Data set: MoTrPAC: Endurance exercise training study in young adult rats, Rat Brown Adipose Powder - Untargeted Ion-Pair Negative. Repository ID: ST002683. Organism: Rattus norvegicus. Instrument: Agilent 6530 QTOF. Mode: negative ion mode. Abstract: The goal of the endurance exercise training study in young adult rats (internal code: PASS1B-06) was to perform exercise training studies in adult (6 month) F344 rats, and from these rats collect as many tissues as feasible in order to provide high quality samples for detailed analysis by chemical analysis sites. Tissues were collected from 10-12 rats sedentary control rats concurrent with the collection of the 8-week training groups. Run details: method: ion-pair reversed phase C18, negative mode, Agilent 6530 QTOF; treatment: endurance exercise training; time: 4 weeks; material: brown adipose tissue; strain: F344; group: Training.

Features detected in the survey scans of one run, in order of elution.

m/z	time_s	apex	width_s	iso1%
507.976	445	3.4e3	11	-
556.971	445	3.2e3	32	-
343.970	445	3.2e3	16	-
334.978	445	3.0e3	17	-
464.990	445	2.6e3	9	-
389.999	445	2.2e3	12	-
680.959	445	2.1e3	16	-
520.984	445	1.9e3	7	-
440.966	446	4.7e3	17	-
518.953	446	3.2e3	10	-
546.990	446	3.0e3	10	-
540.970	446	3.0e3	10	-
545.014	446	2.9e3	10	-
539.000	446	2.6e3	9	-
514.982	446	2.4e3	12	-
438.986	446	2.2e3	9	-
432.979	446	2.1e3	13	-
669.006	446	2.0e3	9	-
416.981	447	5.4e3	33	-
258.992	447	4.0e3	17	-
662.987	447	2.5e3	13	-
392.966	448	4.2e3	50	-
600.952	448	2.3e3	9	-
370.937	448	2.2e3	9	-
394.962	448	2.1e3	34	-
202.989	448	2.1e3	30	-
218.007	449	3.5e3	33	-
560.946	449	2.4e3	11	-
548.992	450	3.5e3	5	-
442.974	450	3.2e3	22	-
384.986	450	3.0e3	9	-
542.968	450	2.4e3	8	-
512.972	450	2.0e3	12	-
169.012	450	1.9e3	12	-
113.023	451	6.4e3	7	-
466.989	451	4.4e3	5	-
342.996	451	4.3e3	7	-
185.007	451	4.0e3	6	-
439.981	451	3.7e3	5	-
115.997	451	3.6e3	6	-
